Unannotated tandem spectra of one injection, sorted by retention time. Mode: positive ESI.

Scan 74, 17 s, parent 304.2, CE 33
m/z (Th)  RelativeIntensity
199.2  0.15
286.1  0.09
286.8  1.00

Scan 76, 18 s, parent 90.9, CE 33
m/z (Th)  RelativeIntensity
61.8  0.02
73.0  0.15
91.0  1.00

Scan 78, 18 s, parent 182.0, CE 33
m/z (Th)  RelativeIntensity
132.9  0.47
134.0  1.00
135.0  0.42
136.1  0.06
162.1  0.04
163.1  0.08
163.9  0.23
165.2  0.05

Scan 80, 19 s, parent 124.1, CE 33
m/z (Th)  RelativeIntensity
67.9  0.06
95.0  0.04
106.9  1.00
123.9  0.62

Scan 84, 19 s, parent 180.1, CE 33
m/z (Th)  RelativeIntensity
123.1  0.05
132.1  0.17
133.1  0.66
134.0  0.79
135.0  0.22
146.9  0.04
150.9  0.06
152.1  0.04
161.0  0.19
162.1  0.31
163.0  1.00
179.9  0.03

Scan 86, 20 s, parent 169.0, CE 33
m/z (Th)  RelativeIntensity
122.0  0.05
123.0  0.05
140.2  0.12
141.1  1.00
149.9  0.17
150.9  0.34
152.1  0.10

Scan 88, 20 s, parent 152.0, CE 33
m/z (Th)  RelativeIntensity
122.9  0.76
123.9  0.12
132.9  0.14
133.9  0.12
134.9  1.00
151.9  0.13

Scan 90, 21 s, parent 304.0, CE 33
m/z (Th)  RelativeIntensity
199.1  0.17
286.1  0.14
286.9  1.00

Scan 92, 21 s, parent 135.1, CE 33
m/z (Th)  RelativeIntensity
58.8  0.02
72.8  0.03
73.8  0.02
88.9  0.55
90.9  0.02
106.0  0.02
107.0  0.18
107.9  0.06
116.0  0.09
117.0  0.18
117.9  0.13
135.0  1.00

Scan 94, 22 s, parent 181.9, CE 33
m/z (Th)  RelativeIntensity
132.9  0.49
134.0  1.00
135.0  0.38
136.0  0.05
161.9  0.03
163.0  0.08
163.9  0.19

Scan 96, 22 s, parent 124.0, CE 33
m/z (Th)  RelativeIntensity
67.9  0.08
94.9  0.04
106.2  0.07
107.0  1.00
123.9  0.68

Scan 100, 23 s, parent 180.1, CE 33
m/z (Th)  RelativeIntensity
123.0  0.05
132.0  0.10
133.0  0.81
134.0  0.91
135.1  0.24
146.7  0.04
150.9  0.05
160.9  0.20
161.9  0.18
163.0  1.00

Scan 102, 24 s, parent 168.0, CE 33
m/z (Th)  RelativeIntensity
121.0  0.35
122.0  0.21
123.0  0.04
134.9  0.04
139.0  0.11
140.0  0.27
148.9  0.31
149.9  1.00
151.0  0.44
167.9  0.03

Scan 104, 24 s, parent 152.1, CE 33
m/z (Th)  RelativeIntensity
88.8  0.04
123.0  0.70
123.9  0.13
125.0  0.03
132.9  0.16
133.9  0.11
135.0  1.00
152.0  0.09

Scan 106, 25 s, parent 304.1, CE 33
m/z (Th)  RelativeIntensity
199.1  0.17
287.0  1.00

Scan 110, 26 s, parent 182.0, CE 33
m/z (Th)  RelativeIntensity
132.9  0.46
134.0  1.00
135.0  0.42
135.9  0.06
161.9  0.04
163.2  0.09
163.9  0.20
165.0  0.03

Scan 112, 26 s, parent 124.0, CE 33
m/z (Th)  RelativeIntensity
67.9  0.07
78.9  0.03
95.0  0.04
104.9  0.03
106.1  0.09
107.0  1.00
123.8  0.74

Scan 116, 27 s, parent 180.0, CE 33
m/z (Th)  RelativeIntensity
122.9  0.05
132.0  0.10
133.0  0.49
134.0  0.39
135.1  0.14
146.8  0.03
151.0  0.08
160.9  0.15
161.9  0.17
163.1  1.00
180.0  0.03

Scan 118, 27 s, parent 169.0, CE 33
m/z (Th)  RelativeIntensity
122.0  0.06
122.9  0.05
140.3  0.15
141.0  1.00
149.9  0.17
150.9  0.36
152.0  0.11

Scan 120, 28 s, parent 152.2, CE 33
m/z (Th)  RelativeIntensity
107.0  0.04
109.0  0.03
121.0  0.04
123.0  0.76
124.1  0.14
125.1  0.05
133.0  0.12
134.1  0.13
135.0  1.00
152.0  0.11

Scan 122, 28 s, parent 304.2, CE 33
m/z (Th)  RelativeIntensity
199.1  0.20
285.6  0.06
286.4  0.23
287.0  1.00

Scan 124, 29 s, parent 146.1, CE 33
m/z (Th)  RelativeIntensity
71.9  0.44
75.0  0.24
112.0  0.14
127.1  0.03
129.0  1.00
146.0  0.05

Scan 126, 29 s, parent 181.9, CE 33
m/z (Th)  RelativeIntensity
133.0  0.47
134.0  1.00
135.2  0.40
136.1  0.05
161.9  0.03
163.0  0.07
164.1  0.19
165.1  0.04

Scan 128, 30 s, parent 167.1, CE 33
m/z (Th)  RelativeIntensity
84.0  0.04
101.0  0.06
107.0  0.04
108.9  0.05
116.0  0.03
119.2  0.04
120.0  0.18
121.0  0.81
123.1  0.09
124.1  0.04
125.0  0.04
129.1  0.04
129.8  0.09
135.0  0.10
137.9  0.16
139.0  0.23
140.0  0.06
147.1  0.05
148.0  0.31
149.0  1.00
150.1  0.27
167.0  0.11

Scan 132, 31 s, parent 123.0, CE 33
m/z (Th)  RelativeIntensity
104.9  1.00
123.0  0.14

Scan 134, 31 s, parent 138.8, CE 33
m/z (Th)  RelativeIntensity
69.0  0.04
82.8  0.03
92.9  0.09
94.9  0.09
96.9  0.03
110.1  0.05
111.1  0.05
119.3  0.05
120.4  0.33
121.0  1.00
129.7  0.06
139.1  0.35

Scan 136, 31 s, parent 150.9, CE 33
m/z (Th)  RelativeIntensity
123.0  0.05
132.7  1.00
150.9  0.09

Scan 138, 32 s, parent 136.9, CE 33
m/z (Th)  RelativeIntensity
81.0  0.09
88.9  0.06
90.0  0.07
90.9  0.05
93.0  0.43
95.1  0.11
99.9  0.03
107.9  0.10
109.0  0.26
109.9  0.04
115.9  0.02
117.0  0.02
118.0  0.48
118.9  0.42
136.9  1.00

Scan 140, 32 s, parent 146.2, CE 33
m/z (Th)  RelativeIntensity
58.0  0.03
71.9  0.46
75.0  0.24
112.0  0.13
129.0  1.00
146.1  0.05

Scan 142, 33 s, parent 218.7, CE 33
m/z (Th)  RelativeIntensity
200.9  1.00
218.8  0.48

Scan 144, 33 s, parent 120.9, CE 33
m/z (Th)  RelativeIntensity
102.0  0.22
102.9  1.00
120.9  0.07

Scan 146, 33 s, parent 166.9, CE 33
m/z (Th)  RelativeIntensity
120.9  0.07
134.9  0.14
138.9  0.05
148.8  1.00
166.9  0.06

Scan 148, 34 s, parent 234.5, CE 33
m/z (Th)  RelativeIntensity
188.0  0.07
189.1  0.22
202.1  0.05
203.0  0.05
206.2  0.03
207.2  0.09
215.9  1.00
217.0  0.48

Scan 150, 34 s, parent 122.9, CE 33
m/z (Th)  RelativeIntensity
104.8  1.00
123.0  0.04

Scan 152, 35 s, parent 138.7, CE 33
m/z (Th)  RelativeIntensity
68.8  0.04
81.0  0.04
82.9  0.05
92.9  0.19
94.1  0.03
94.9  0.08
97.0  0.04
109.0  0.05
109.9  0.07
111.1  0.07
120.0  0.20
120.8  1.00
126.9  0.05
129.4  0.06
139.0  0.29

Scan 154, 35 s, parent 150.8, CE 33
m/z (Th)  RelativeIntensity
123.1  0.04
132.9  1.00
150.9  0.09

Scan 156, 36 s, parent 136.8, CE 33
m/z (Th)  RelativeIntensity
81.0  0.09
89.0  0.07
90.0  0.07
90.9  0.03
93.0  0.42
94.9  0.10
99.8  0.03
103.9  0.06
107.7  0.08
109.0  0.18
115.9  0.05
116.9  0.04
117.9  0.88
118.8  0.62
121.0  0.04
137.0  1.00

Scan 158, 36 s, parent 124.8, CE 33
m/z (Th)  RelativeIntensity
105.8  0.22
106.7  0.22
125.0  1.00

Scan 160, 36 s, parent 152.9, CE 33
m/z (Th)  RelativeIntensity
123.9  0.05
133.9  0.61
134.9  1.00
136.0  0.04
152.9  0.11

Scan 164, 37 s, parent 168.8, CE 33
m/z (Th)  RelativeIntensity
122.9  1.00

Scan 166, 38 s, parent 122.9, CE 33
m/z (Th)  RelativeIntensity
104.0  0.01
105.0  0.01
122.7  1.00

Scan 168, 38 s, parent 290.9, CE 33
m/z (Th)  RelativeIntensity
206.9  1.00

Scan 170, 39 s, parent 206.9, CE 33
m/z (Th)  RelativeIntensity
122.8  1.00

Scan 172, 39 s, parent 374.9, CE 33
m/z (Th)  RelativeIntensity
290.8  1.00
301.2  0.10

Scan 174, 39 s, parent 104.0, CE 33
m/z (Th)  RelativeIntensity
103.9  1.00

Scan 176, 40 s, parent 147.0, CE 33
m/z (Th)  RelativeIntensity
130.0  1.00

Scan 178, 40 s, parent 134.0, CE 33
m/z (Th)  RelativeIntensity
86.9  0.14
87.9  0.27
115.9  1.00
134.0  0.06

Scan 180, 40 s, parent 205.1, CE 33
m/z (Th)  RelativeIntensity
168.9  0.07
170.1  0.42
186.2  0.17
187.0  1.00
187.9  0.06

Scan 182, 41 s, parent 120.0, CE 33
m/z (Th)  RelativeIntensity
73.9  0.82
101.9  1.00
119.9  0.58

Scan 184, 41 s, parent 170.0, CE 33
m/z (Th)  RelativeIntensity
55.9  0.05
73.8  0.31
77.9  0.96
78.9  0.03
101.9  0.05
123.0  0.07
133.9  0.06
141.1  0.20
151.0  0.15
152.0  1.00
153.1  0.05

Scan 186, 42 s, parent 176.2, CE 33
m/z (Th)  RelativeIntensity
158.2  0.05
159.0  1.00

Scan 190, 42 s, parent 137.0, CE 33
m/z (Th)  RelativeIntensity
90.9  0.36
108.0  0.03
108.8  0.14
118.8  1.00
137.1  0.06

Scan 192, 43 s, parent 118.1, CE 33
m/z (Th)  RelativeIntensity
86.8  0.10
100.0  0.40
101.0  0.04
117.9  1.00

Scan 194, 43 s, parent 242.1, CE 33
m/z (Th)  RelativeIntensity
79.9  1.00

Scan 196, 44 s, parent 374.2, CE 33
m/z (Th)  RelativeIntensity
170.0  0.08
338.2  0.35
339.1  1.00
356.4  0.05
357.3  0.05

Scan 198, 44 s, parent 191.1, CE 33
m/z (Th)  RelativeIntensity
61.8  0.20
173.0  1.00
174.1  0.34

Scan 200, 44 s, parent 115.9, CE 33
m/z (Th)  RelativeIntensity
69.8  0.41
116.0  1.00

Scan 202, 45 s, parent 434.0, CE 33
m/z (Th)  RelativeIntensity
255.1  0.60
416.4  0.18
417.0  1.00

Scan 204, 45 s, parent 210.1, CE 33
m/z (Th)  RelativeIntensity
192.9  1.00

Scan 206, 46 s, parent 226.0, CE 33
m/z (Th)  RelativeIntensity
83.9  0.04
102.9  0.20
123.9  1.00
125.1  0.07

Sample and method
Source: Nicotiana tabacum
Material: leaf
Method: LC-MS positive ion mode, Thermo LTQ
Strain: White Burley
Data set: M-CMV infected Nicotiana tabacum
Accession: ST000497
